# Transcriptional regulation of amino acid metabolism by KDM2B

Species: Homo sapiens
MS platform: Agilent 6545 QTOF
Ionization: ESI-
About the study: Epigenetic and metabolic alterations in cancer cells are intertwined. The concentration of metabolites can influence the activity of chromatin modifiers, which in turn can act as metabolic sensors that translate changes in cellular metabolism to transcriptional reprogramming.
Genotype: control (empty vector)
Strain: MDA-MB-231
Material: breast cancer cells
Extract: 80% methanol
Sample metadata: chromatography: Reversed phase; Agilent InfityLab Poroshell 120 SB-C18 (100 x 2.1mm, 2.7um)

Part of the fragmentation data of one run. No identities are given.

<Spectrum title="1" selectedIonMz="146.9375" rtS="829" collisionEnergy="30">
<mzs>50.881 58.582 69.346 69.638 75.577 78.675 79.318 97.715 102.947 118.709</mzs>
<intensities>13 12 12 100 12 12 14 24 33 13</intensities>
</Spectrum>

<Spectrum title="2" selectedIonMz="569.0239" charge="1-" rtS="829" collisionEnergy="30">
<mzs>196.065 252.103 260.194 364.986 384.985 405.000 425.000 440.187</mzs>
<intensities>13 13 13 100 84 38 26 16</intensities>
</Spectrum>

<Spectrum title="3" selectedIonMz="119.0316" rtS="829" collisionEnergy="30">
<mzs>93.140 99.275</mzs>
<intensities>100 91</intensities>
</Spectrum>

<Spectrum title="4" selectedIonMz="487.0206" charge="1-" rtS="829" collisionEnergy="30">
<mzs>64.927 68.994 85.897 266.988 272.996 302.987 316.982 320.997 322.991 340.981 342.997 363.004 366.985 381.817 386.985 406.994 418.461 426.984 446.984</mzs>
<intensities>6 6 6 8 6 26 22 7 100 11 52 24 8 6 13 15 6 17 8</intensities>
</Spectrum>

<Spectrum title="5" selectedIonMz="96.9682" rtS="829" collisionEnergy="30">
<mzs>78.957 79.956</mzs>
<intensities>100 6</intensities>
</Spectrum>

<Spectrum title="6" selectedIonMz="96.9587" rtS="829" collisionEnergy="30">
<mzs>78.957 79.956 96.958</mzs>
<intensities>74 6 100</intensities>
</Spectrum>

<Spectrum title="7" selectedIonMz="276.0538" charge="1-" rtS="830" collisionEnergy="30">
<mzs>129.020 130.015 131.012 143.035 144.031 145.028 192.990 231.052 232.048 233.043 244.029 257.046 258.042 259.039 276.055</mzs>
<intensities>6 69 100 3 32 48 6 6 27 16 5 3 7 3 9</intensities>
</Spectrum>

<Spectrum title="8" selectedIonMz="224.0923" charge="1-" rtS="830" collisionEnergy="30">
<mzs>53.989 66.910 70.956 88.042 185.874 187.871 194.080 204.988 222.077 224.094</mzs>
<intensities>1 1 2 1 1 1 1 6 4 100</intensities>
</Spectrum>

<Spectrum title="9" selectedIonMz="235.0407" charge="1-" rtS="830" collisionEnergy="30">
<mzs>57.932 87.004 89.003 102.004 103.000 104.020 105.017 131.012 151.000 159.008 164.996 173.027 174.024 177.091 188.039 189.036 194.986 214.994 216.039 217.033 218.031 235.043</mzs>
<intensities>4 4 8 16 100 11 8 8 8 19 4 7 16 5 22 48 16 44 9 49 69 15</intensities>
</Spectrum>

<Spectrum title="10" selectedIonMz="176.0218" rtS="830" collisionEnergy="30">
<mzs>92.995 113.001 118.965 130.017 131.012 146.961 147.963 154.991 157.011 160.976 176.023</mzs>
<intensities>18 17 15 7 5 100 6 4 3 10 8</intensities>
</Spectrum>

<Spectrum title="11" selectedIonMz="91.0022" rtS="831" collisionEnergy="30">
<mzs>67.569 69.830</mzs>
<intensities>14 100</intensities>
</Spectrum>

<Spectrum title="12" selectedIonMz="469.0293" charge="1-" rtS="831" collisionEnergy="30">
<mzs>87.909 91.117 94.993 130.991 213.025 278.984 284.997 290.987 298.992 305.004 316.982 325.011 340.999 344.976 348.991 364.987 368.987 382.988 388.986 408.995 428.983 448.980</mzs>
<intensities>11 11 11 12 11 33 58 12 12 100 25 47 13 47 21 18 32 12 35 36 31 12</intensities>
</Spectrum>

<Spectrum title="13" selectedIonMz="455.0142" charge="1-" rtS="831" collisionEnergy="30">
<mzs>79.912 280.204 290.988 304.979 310.992 328.981 331.002 354.985 374.982 375.990 394.985 414.983 435.004</mzs>
<intensities>12 13 81 14 100 18 60 24 29 12 24 26 25</intensities>
</Spectrum>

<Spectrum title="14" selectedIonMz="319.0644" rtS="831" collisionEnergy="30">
<mzs>130.017 144.033 154.991 173.027 174.024 175.019 182.988 187.043 188.040 202.993 204.988 214.994 232.982 238.996 258.999 275.057 278.981 287.040 288.034 298.992 301.052 302.051</mzs>
<intensities>36 15 18 28 100 38 29 22 57 30 15 24 36 24 26 16 97 28 23 69 58 60</intensities>
</Spectrum>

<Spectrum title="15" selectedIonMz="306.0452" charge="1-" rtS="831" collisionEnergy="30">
<mzs>130.015 131.012 173.027 174.022 175.019 216.990 218.031 219.027 226.992 243.031 244.026 245.023 246.999 261.044 262.039 263.035 264.988 266.987 287.039 288.034 289.033</mzs>
<intensities>18 18 14 100 100 3 5 4 3 6 13 8 3 5 20 11 5 22 26 73 27</intensities>
</Spectrum>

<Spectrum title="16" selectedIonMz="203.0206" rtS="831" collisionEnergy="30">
<mzs>129.020 130.017 157.015 158.011</mzs>
<intensities>7 19 33 100</intensities>
</Spectrum>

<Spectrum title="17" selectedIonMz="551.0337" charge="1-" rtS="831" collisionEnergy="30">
<mzs>61.904 249.212 253.724 267.838 279.042 326.987 340.981 346.990 367.002 387.006 407.017 490.996</mzs>
<intensities>11 11 11 11 12 16 18 100 81 53 20 12</intensities>
</Spectrum>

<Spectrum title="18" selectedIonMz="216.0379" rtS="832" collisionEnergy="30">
<mzs>69.957 81.928 85.012 86.008 87.005 103.895 109.847 129.018 130.015 143.035 153.016 168.138 171.030 197.003 198.027 199.021 216.038</mzs>
<intensities>8 1 3 10 4 1 1 2 3 2 2 1 8 2 2 7 100</intensities>
</Spectrum>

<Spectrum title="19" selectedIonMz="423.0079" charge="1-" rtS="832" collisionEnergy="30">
<mzs>69.884 88.001 138.179 248.996 266.988 278.988 298.992 314.989 316.982 318.999 322.997 326.880 342.985 362.991 382.995 402.982</mzs>
<intensities>8 7 7 8 10 51 100 12 15 24 16 8 23 23 28 21</intensities>
</Spectrum>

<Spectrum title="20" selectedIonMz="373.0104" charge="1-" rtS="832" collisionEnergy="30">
<mzs>59.910 74.991 106.005 120.051 186.866 216.987 228.990 243.031 248.995 254.986 266.987 267.988 269.002 286.993 292.984 304.984 312.989 328.044 332.974 352.977 356.047</mzs>
<intensities>8 9 8 10 9 11 42 10 83 19 92 11 34 26 18 19 30 14 100 61 11</intensities>
</Spectrum>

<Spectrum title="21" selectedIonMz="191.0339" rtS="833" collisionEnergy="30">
<mzs>58.993 87.924 102.947 103.919 130.016 146.937 170.985</mzs>
<intensities>9 5 100 4 5 30 4</intensities>
</Spectrum>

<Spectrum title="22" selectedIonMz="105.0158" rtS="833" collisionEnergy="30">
<mzs>71.448</mzs>
<intensities>100</intensities>
</Spectrum>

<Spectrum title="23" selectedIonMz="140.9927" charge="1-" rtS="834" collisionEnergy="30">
<mzs>53.448 62.272 71.938 73.137 91.760 115.912 124.403</mzs>
<intensities>49 49 100 49 52 49 50</intensities>
</Spectrum>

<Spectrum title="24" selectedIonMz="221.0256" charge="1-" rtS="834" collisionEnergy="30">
<mzs>70.893 89.003 103.919 113.000 115.919 130.017 131.012 145.028 154.991 174.024 175.019 176.018 185.874 191.014 221.024</mzs>
<intensities>6 22 4 3 3 7 19 7 12 32 100 8 9 7 26</intensities>
</Spectrum>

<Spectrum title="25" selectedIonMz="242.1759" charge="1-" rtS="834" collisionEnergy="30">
<mzs>87.050 116.060 128.996 146.959 163.870 174.956 181.158 182.986 207.004 223.000 224.164 225.151 226.154 242.178</mzs>
<intensities>2 2 3 4 3 10 18 3 2 3 3 47 4 100</intensities>
</Spectrum>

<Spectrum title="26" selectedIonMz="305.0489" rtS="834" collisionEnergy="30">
<mzs>130.015 131.012 145.028 154.991 173.027 174.024 175.019 216.990 218.031 220.983 243.030 244.026 244.983 261.043 262.039 264.990 284.998 286.041 287.039 288.034</mzs>
<intensities>14 10 4 3 43 100 52 4 4 5 8 8 13 10 13 11 7 8 49 46</intensities>
</Spectrum>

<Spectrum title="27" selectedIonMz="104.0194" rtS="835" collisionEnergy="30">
<mzs>53.486 64.631 78.148 85.119 92.583</mzs>
<intensities>92 98 91 100 99</intensities>
</Spectrum>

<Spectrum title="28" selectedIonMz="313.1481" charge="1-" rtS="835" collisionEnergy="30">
<mzs>67.971 199.006 206.987 228.990 230.815 244.983 252.990 264.988 272.996 292.984 313.147</mzs>
<intensities>1 1 1 1 1 2 2 1 3 3 100</intensities>
</Spectrum>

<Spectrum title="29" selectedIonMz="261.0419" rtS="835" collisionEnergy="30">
<mzs>129.020 130.017 131.012 217.033 218.031 219.026 243.030 244.029 261.043</mzs>
<intensities>25 100 62 16 26 4 10 9 9</intensities>
</Spectrum>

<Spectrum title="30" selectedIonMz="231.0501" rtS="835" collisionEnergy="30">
<mzs>53.037 59.056 86.009 87.005 99.924 100.025 101.021 102.004 115.000 115.919 126.051 130.991 135.901 143.951 171.007 182.986 187.871 190.991 199.025 205.144 210.982 231.051</mzs>
<intensities>1 1 4 6 4 3 2 1 1 3 1 1 1 2 1 2 3 5 1 1 4 100</intensities>
</Spectrum>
